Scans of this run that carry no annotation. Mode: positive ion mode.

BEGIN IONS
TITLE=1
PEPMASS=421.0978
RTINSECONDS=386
239.056 3
274.033 20
287.059 6
289.056 100
290.059 7
421.098 12
END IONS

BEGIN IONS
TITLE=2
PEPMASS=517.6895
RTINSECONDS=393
70.065 6
116.072 5
209.037 22
223.011 11
226.035 7
238.034 18
258.995 7
272.023 14
274.018 100
END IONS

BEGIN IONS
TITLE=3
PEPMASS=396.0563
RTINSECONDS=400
70.065 4
274.081 5
277.036 4
321.056 10
334.025 7
335.032 34
336.043 10
349.047 28
350.056 10
351.063 9
394.059 7
396.056 100
END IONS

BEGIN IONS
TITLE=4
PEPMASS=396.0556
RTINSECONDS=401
70.064 4
274.082 4
277.035 5
292.059 6
321.056 9
334.025 7
335.032 39
336.041 12
349.047 30
350.056 11
351.063 8
394.060 6
396.055 100
END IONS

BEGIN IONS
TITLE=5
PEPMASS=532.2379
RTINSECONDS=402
70.065 42
86.060 5
155.081 6
183.148 6
213.087 12
217.133 6
226.034 9
230.113 100
231.115 10
295.092 26
END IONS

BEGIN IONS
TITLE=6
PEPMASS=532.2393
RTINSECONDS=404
70.065 39
133.061 6
155.082 4
183.150 3
213.086 7
217.134 6
226.035 8
230.113 100
231.116 13
245.128 5
274.017 3
295.092 25
337.223 4
END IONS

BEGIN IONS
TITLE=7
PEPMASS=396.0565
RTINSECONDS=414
274.083 4
277.036 5
286.082 3
292.060 4
320.051 3
321.058 12
334.027 10
335.033 37
336.043 8
348.064 6
349.048 34
350.055 15
351.064 3
353.950 4
371.959 3
394.060 7
396.057 100
END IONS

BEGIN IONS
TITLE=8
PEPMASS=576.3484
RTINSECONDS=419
68.049 3
86.060 4
113.070 3
114.054 23
127.111 6
130.049 7
131.081 28
148.060 3
159.076 28
160.079 2
177.086 35
178.090 2
274.165 14
275.167 2
275.196 3
294.090 2
303.190 100
304.194 15
END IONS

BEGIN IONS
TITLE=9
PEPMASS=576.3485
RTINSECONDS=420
68.050 3
86.060 4
113.070 3
114.054 23
116.070 2
127.111 6
130.049 7
131.081 27
148.060 3
159.076 28
177.087 33
178.089 2
274.164 12
275.196 3
276.179 2
285.180 2
303.191 100
304.194 13
END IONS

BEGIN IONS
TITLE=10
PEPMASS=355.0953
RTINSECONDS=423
85.076 100
86.078 5
116.023 5
143.072 9
145.021 3
174.020 9
175.028 3
178.051 4
193.024 3
195.021 48
217.035 3
221.029 3
224.019 23
251.021 2
253.017 22
271.028 9
308.088 6
355.096 23
END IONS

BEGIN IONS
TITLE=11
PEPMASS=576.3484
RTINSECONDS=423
68.049 3
86.060 4
113.071 3
114.055 25
127.112 8
130.050 4
131.081 31
148.060 3
150.076 8
159.076 31
177.087 36
178.089 2
245.113 4
274.164 8
275.197 5
276.181 10
303.191 100
304.193 11
END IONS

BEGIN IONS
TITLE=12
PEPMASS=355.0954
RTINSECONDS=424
85.076 100
86.078 5
116.023 6
143.073 9
145.022 3
174.020 9
178.051 3
193.024 3
195.021 43
217.033 4
224.020 19
251.022 3
253.017 25
271.027 9
308.088 9
355.096 21
END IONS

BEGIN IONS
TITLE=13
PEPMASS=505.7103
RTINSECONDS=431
72.081 5
86.060 8
89.107 3
113.071 3
131.082 5
207.040 3
209.036 22
223.011 10
224.017 3
238.034 18
247.176 4
258.994 8
272.022 17
273.015 3
274.017 100
275.022 3
334.208 3
505.711 4
END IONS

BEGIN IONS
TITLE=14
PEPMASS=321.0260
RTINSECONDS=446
130.039 7
131.046 6
145.062 4
180.038 10
194.013 6
208.995 5
209.036 40
210.002 5
223.011 43
224.019 12
225.026 6
238.034 16
243.971 9
258.995 25
272.022 12
273.016 5
274.018 100
303.017 5
END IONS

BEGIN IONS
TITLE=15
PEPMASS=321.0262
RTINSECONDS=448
130.038 6
131.046 4
180.038 7
194.012 7
195.021 3
208.996 4
209.036 34
223.011 32
224.018 9
225.026 4
238.035 17
243.971 7
258.994 20
272.022 12
274.018 100
275.021 3
303.018 5
END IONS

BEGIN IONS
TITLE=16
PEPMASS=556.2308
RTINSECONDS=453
70.065 30
133.060 5
155.082 10
183.150 8
209.036 3
213.087 9
217.133 7
230.113 100
231.116 10
238.035 5
245.127 6
252.134 4
274.017 22
337.223 7
428.045 5
556.231 5
END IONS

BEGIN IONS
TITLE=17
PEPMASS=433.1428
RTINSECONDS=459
102.055 5
106.048 24
130.067 19
135.027 29
147.037 13
152.054 77
153.058 4
176.035 50
177.044 7
180.066 37
197.036 9
224.038 7
226.035 100
377.082 80
378.084 7
433.142 8
END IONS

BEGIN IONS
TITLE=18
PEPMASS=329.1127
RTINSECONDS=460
225.113 5
253.106 100
254.110 84
255.112 9
264.095 11
282.105 9
311.104 36
329.114 72
END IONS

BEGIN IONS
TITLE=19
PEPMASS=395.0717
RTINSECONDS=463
257.033 4
270.075 5
271.081 10
298.066 10
299.074 22
300.081 14
319.066 26
330.054 16
331.062 4
346.070 7
347.061 7
348.065 100
376.058 4
377.062 43
393.076 5
395.073 79
END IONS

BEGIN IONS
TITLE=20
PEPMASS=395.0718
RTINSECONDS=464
214.062 4
241.075 3
257.036 4
270.076 4
271.082 8
298.068 11
299.073 18
300.081 11
316.039 3
319.066 23
330.054 13
346.069 8
347.059 5
348.064 100
376.060 4
377.062 37
393.076 5
395.073 74
END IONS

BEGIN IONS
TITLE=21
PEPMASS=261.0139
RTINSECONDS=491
104.026 8
115.049 17
132.018 13
161.016 32
162.023 9
165.046 9
165.986 14
166.993 9
168.001 15
175.032 14
194.984 62
195.992 68
196.999 69
211.015 87
212.023 71
230.967 31
245.991 73
261.013 100
END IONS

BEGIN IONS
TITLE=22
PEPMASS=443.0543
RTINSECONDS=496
169.075 6
274.017 5
314.096 10
317.051 10
341.079 23
346.048 12
347.060 11
348.064 17
361.031 9
381.024 8
383.015 7
396.050 10
441.060 11
443.056 100
END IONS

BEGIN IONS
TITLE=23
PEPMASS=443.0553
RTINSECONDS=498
312.082 7
314.098 10
317.052 12
318.058 6
333.042 5
340.072 5
341.081 30
346.048 17
347.056 16
348.064 26
361.032 12
376.055 6
381.024 8
383.016 10
396.049 9
425.048 5
441.061 10
443.056 100
END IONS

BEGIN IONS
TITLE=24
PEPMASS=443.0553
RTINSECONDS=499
300.083 5
312.081 7
314.095 11
317.052 14
318.058 10
319.066 6
333.044 5
341.079 30
346.048 17
347.057 17
348.064 22
361.032 12
376.053 7
381.024 6
383.016 8
396.046 9
441.060 10
443.056 100
END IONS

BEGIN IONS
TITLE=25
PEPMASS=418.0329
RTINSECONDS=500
119.049 8
178.051 9
242.093 8
261.079 7
279.994 12
290.077 8
291.085 8
295.019 100
298.964 10
303.084 7
309.063 15
313.029 44
336.064 6
338.060 71
351.064 10
369.074 6
400.023 11
418.032 11
END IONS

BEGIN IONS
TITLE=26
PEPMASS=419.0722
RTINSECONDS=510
178.051 12
242.094 8
243.102 5
259.063 8
261.078 12
280.064 5
288.062 5
289.071 6
290.078 8
291.086 7
292.092 6
303.083 6
309.063 21
320.052 5
336.066 7
338.060 100
351.065 13
369.074 7
END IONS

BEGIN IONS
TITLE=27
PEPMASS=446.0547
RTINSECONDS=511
303.079 9
315.081 16
321.057 21
334.029 10
337.050 14
344.079 9
349.050 65
350.061 100
351.065 10
352.072 27
369.004 9
378.046 38
384.028 79
385.035 31
396.057 47
399.048 14
444.060 10
446.056 66
END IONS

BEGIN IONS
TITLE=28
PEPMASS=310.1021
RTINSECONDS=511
85.076 86
98.079 10
116.023 16
118.039 8
130.067 61
131.046 8
147.037 17
176.035 53
177.043 8
179.059 10
180.066 35
195.020 40
197.036 12
224.019 16
226.034 100
244.072 9
259.096 24
310.103 31
END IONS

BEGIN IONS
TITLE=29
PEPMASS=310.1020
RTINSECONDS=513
85.076 90
98.079 9
103.020 5
116.023 6
118.039 7
130.067 57
147.037 17
176.035 51
177.044 7
179.059 10
180.067 33
195.021 18
197.037 12
224.020 7
224.038 9
226.034 100
259.096 9
310.103 31
END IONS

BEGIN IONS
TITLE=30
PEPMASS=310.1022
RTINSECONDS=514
85.076 87
86.078 5
98.079 7
103.020 5
118.039 6
130.067 61
147.037 15
176.035 49
177.044 6
178.051 4
179.059 9
180.067 34
195.021 8
197.036 11
224.039 7
226.035 100
259.096 4
310.103 32
END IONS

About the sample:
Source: Burkholderia cenocepacia
Acquired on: impact II
Genotype: hmgA mutant (pyomelanin-producing)
Method: positive mode, impact II
Extract: C18 SPE
Medium: M9 minimal medium
Strain: K56-2
Data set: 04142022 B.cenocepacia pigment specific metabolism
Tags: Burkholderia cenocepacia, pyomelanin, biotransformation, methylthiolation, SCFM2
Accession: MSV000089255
